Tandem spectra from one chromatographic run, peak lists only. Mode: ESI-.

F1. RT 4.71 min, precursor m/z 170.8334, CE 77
[170.8327, 100]
[154.0691, 22]
[121.8593, 15]
[105.9021, 15]

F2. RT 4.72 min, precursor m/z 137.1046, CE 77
[137.1048, 100]
[94.9809, 1]
[90.0961, 1]
[88.0802, 1]

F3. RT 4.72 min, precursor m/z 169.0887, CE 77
[169.0883, 45]
[152.0623, 100]
[72.0094, 31]
[42.9338, 33]

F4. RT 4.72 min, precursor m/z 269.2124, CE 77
[269.2126, 100]
[151.3989, 40]

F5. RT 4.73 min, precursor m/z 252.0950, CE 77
[170.0920, 100]
[153.0657, 51]
[147.8758, 13]
[139.0177, 13]

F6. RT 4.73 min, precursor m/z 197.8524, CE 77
[153.3044, 9]
[107.7321, 8]
[106.5199, 10]
[61.9884, 100]

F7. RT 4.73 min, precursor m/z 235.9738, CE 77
[182.9183, 17]
[177.0926, 17]
[79.3955, 14]
[59.0139, 100]
[56.7701, 14]

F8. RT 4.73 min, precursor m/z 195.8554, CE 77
[188.5773, 13]
[183.9970, 12]
[149.4293, 14]
[95.0385, 14]
[85.3986, 12]
[61.9884, 100]

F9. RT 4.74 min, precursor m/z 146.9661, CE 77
[61.9885, 100]
[45.9935, 4]

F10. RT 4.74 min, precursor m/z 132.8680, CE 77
[132.8681, 100]
[104.9820, 2]
[82.5728, 2]
[82.0236, 2]
[62.5579, 2]
[41.5207, 2]

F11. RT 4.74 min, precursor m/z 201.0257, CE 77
[157.0368, 7]
[122.2185, 5]
[92.2963, 4]
[68.4645, 5]
[61.7004, 5]
[59.0139, 100]
[49.5540, 5]
[45.9519, 5]

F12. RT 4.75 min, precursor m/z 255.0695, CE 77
[188.9023, 11]
[92.9814, 10]
[61.9884, 100]

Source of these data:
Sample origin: Escherichia coli
Mass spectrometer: Thermo Orbitrap Exploris 240
Material: bacterial cell pellet
Dose: 4x MIC
Strain: clinical isolate
Time: 0 h
Project: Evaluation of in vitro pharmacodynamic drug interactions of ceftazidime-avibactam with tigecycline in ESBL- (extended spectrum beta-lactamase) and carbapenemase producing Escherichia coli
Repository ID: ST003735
